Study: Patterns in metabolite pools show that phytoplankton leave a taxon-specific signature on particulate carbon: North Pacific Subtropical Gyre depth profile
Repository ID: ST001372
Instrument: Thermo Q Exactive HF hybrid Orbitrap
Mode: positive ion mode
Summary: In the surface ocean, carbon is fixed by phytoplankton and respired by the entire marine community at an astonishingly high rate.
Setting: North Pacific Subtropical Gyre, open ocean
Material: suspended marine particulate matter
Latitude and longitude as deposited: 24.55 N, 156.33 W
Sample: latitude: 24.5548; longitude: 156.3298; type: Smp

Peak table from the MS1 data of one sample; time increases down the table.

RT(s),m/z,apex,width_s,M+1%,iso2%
73,143.070,8.8e4,5,-,-
73,231.116,7.5e4,3,-,-
73,125.060,7.2e4,10,-,-
73,126.055,7.1e4,9,-,-
73,167.107,6.7e4,123,-,-
73,147.031,6.4e4,18,-,-
73,125.096,6.2e4,152,-,-
73,153.055,5.9e4,8,-,-
73,129.091,4.8e4,73,-,-
73,163.076,4.3e4,16,-,-
73,296.124,6.5e4,6,-,-
73,388.220,4.9e4,7,-,-
73,315.047,4.3e4,4,-,-
74,157.084,6.3e5,3,-,-
74,137.046,6.2e5,2,-,-
74,275.075,1.5e5,2,-,-
74,193.013,9.5e4,5,-,-
74,180.575,6.9e4,3,-,-
75,201.074,9.6e4,3,-,-
75,359.229,1.0e5,6,-,-
75,235.100,8.3e4,2,-,-
75,230.660,5.5e4,4,-,-
75,152.042,4.4e4,2,-,-
75,123.056,2.0e5,5,-,-
75,253.119,1.7e5,4,-,-
75,263.150,1.3e5,3,-,-
75,205.107,5.4e4,3,-,-
76,124.076,3.0e5,2,-,-
76,268.176,1.0e5,3,-,-
76,274.176,6.5e4,6,-,-
76,201.147,1.2e5,3,-,-
76,223.118,1.2e5,3,-,-
76,296.606,2.8e5,3,20,-
76,138.092,1.3e5,4,-,-
76,226.093,6.8e4,2,-,-
76,157.086,5.7e4,30,-,-
76,183.113,5.3e4,5,-,-
76,203.077,4.9e4,2,-,-
77,99.081,1.6e5,5,-,-
77,111.061,1.2e5,3,-,-
77,122.569,1.0e5,3,-,-
77,185.066,1.0e5,2,-,-
77,283.129,1.2e5,4,-,-
77,310.140,9.6e4,4,-,-
77,119.050,5.7e4,3,-,-
77,125.108,4.6e4,5,-,-
77,275.110,1.9e5,4,-,-
77,180.575,8.6e4,2,-,-
78,389.142,5.0e4,5,-,-
78,244.658,4.6e4,3,-,-
78,216.096,1.5e5,73,-,-
79,122.037,4.4e5,3,-,-
79,149.941,9.5e4,130,-,-
79,277.105,8.5e4,2,-,-
79,183.100,6.9e4,3,-,-
79,143.107,6.3e4,9,-,-
79,169.066,4.4e4,10,-,-
79,284.207,3.5e5,3,14,-
79,305.121,2.4e5,5,-,-
79,124.034,1.2e5,3,-,-
79,180.575,7.9e4,12,-,-
79,304.187,6.4e4,4,-,-
79,256.176,6.2e4,2,-,-
79,825.710,4.5e4,1,-,-
79,311.124,9.6e4,4,-,-
79,287.110,8.7e4,5,-,-
79,260.113,5.0e4,2,-,-
80,268.104,3.3e5,2,-,-
80,290.086,1.7e5,2,-,-
80,223.108,1.0e5,3,-,-
80,109.029,2.7e5,1,-,-
80,123.056,2.4e5,1,-,-
80,201.110,8.9e4,5,-,-
80,214.115,6.4e4,15,-,-
80,288.203,4.5e4,2,-,-
81,201.147,1.5e5,2,-,-
81,232.155,1.1e5,3,-,-
81,359.182,9.3e4,4,-,-
81,231.121,8.4e4,3,-,-
81,211.132,6.5e4,2,-,-
81,159.560,4.6e4,22,-,-
81,118.069,5.0e4,3,-,-
81,321.152,4.4e4,4,-,-
81,116.017,3.6e5,3,-,-
81,179.072,5.4e4,2,-,-
81,387.272,4.9e4,1,-,-
82,210.082,1.1e5,3,-,-
82,237.124,1.6e5,4,-,-
82,174.064,1.2e5,2,-,-
82,265.080,1.1e5,2,-,-
82,311.073,9.1e4,3,-,-
82,127.051,5.3e5,3,-,-
82,289.126,1.2e5,4,-,-
82,323.039,6.2e4,2,-,-
82,162.556,6.0e4,1,-,-
82,182.053,4.7e4,2,-,-
82,282.120,4.5e4,2,-,-
83,123.056,1.9e5,3,-,-
83,226.137,5.2e4,2,-,-
83,288.142,2.0e5,2,-,-
83,266.160,1.0e5,2,-,-
83,178.073,1.0e5,5,-,-
83,281.840,9.0e4,3,-,-
83,279.084,4.7e4,2,-,-
83,256.634,7.3e4,2,-,-
84,443.032,4.9e4,4,-,-
84,285.145,2.2e5,3,22,-
84,237.087,4.5e4,2,-,-
85,105.070,6.5e4,3,-,-
85,466.739,5.9e4,4,-,-
85,319.137,4.8e4,4,-,-
85,345.202,3.3e5,5,18,-
85,123.056,2.1e5,3,-,-
86,332.218,6.2e4,10,-,-
86,118.069,5.4e4,11,-,-
86,156.984,4.3e4,64,-,-
86,153.102,3.2e5,3,-,-
86,229.658,9.8e4,2,-,-
86,161.096,5.1e4,152,-,-
87,302.208,6.2e4,7,-,-
87,170.081,1.2e5,4,-,-
88,248.132,4.7e4,5,-,-
88,155.993,4.3e4,11,-,-
88,246.037,1.7e5,2,-,-
88,172.590,5.7e4,2,-,-
88,230.060,4.8e4,2,-,-
89,253.119,3.8e5,4,13,-
89,123.056,2.3e5,1,-,-
89,171.085,5.3e4,4,-,-
89,156.014,4.6e4,3,-,-
89,204.136,6.7e4,3,-,-
90,229.155,1.9e5,9,-,-
90,241.119,9.0e4,3,-,-
90,139.123,7.2e4,3,-,-
90,231.120,4.4e4,2,-,-
91,389.240,5.7e4,3,-,-
91,180.136,8.6e4,3,-,-
91,223.108,4.4e5,4,10,-
91,313.176,5.9e4,2,-,-
92,127.051,2.4e5,19,-,-
92,123.056,2.3e5,3,-,-
92,141.047,1.9e5,2,-,-
92,120.081,1.4e5,11,-,-
92,141.055,5.6e4,5,-,-
92,343.714,5.1e4,3,-,-
92,373.245,4.3e4,3,-,-
92,137.065,4.3e4,4,-,-
92,283.087,5.6e4,2,-,-
93,280.130,1.3e5,6,-,-
93,298.115,4.8e4,2,-,-
93,231.171,6.2e5,5,12,-
93,151.062,7.9e4,2,-,-
93,212.078,7.4e4,3,-,-
93,263.150,6.6e4,3,-,-
93,194.068,2.0e5,3,-,-
93,195.075,6.5e4,2,-,-
93,218.065,5.2e4,2,-,-
94,222.663,1.0e5,3,-,-
94,294.180,8.0e4,3,-,-
95,171.099,1.6e5,3,-,-
95,117.055,2.2e5,3,-,-
95,142.053,1.2e5,1,-,-
95,217.092,4.9e4,4,-,-
96,303.105,1.4e5,7,-,-
96,283.263,5.0e4,154,-,-
96,110.522,5.0e4,14,-,-
96,273.152,4.5e4,3,-,-
96,99.045,6.3e5,3,-,-
96,113.071,4.4e5,172,-,-
96,113.024,4.3e5,1,-,-
96,123.056,3.7e5,5,-,-
96,111.045,3.5e5,1,-,-
96,100.040,3.0e5,148,-,-
96,145.050,2.6e5,1,-,-
96,310.186,2.2e5,3,-,-
96,124.040,1.9e5,1,-,-
96,90.056,1.7e5,113,-,-
96,115.039,1.7e5,1,-,-
96,129.055,1.6e5,1,-,-
96,328.197,9.2e4,3,-,-
96,128.071,8.7e4,11,-,-
96,97.065,8.6e4,145,-,-
96,356.192,7.4e4,3,-,-
96,113.097,5.7e4,4,-,-
96,169.086,5.2e4,78,-,-
96,162.008,4.8e4,3,-,-
96,133.086,4.6e4,3,-,-
96,184.986,4.5e4,13,-,-
96,171.006,4.2e4,21,-,-
96,305.100,5.6e5,4,12,10
96,145.061,3.1e5,5,-,-
96,161.081,1.4e5,3,-,-
96,321.116,1.4e5,3,-,-
96,300.165,1.1e5,3,-,-
96,344.192,9.6e4,3,-,-
96,311.108,8.7e4,4,-,-
96,351.213,6.8e4,3,-,-
96,328.137,4.6e4,3,-,-
97,153.049,1.7e5,4,-,-
97,204.136,7.5e4,3,-,-
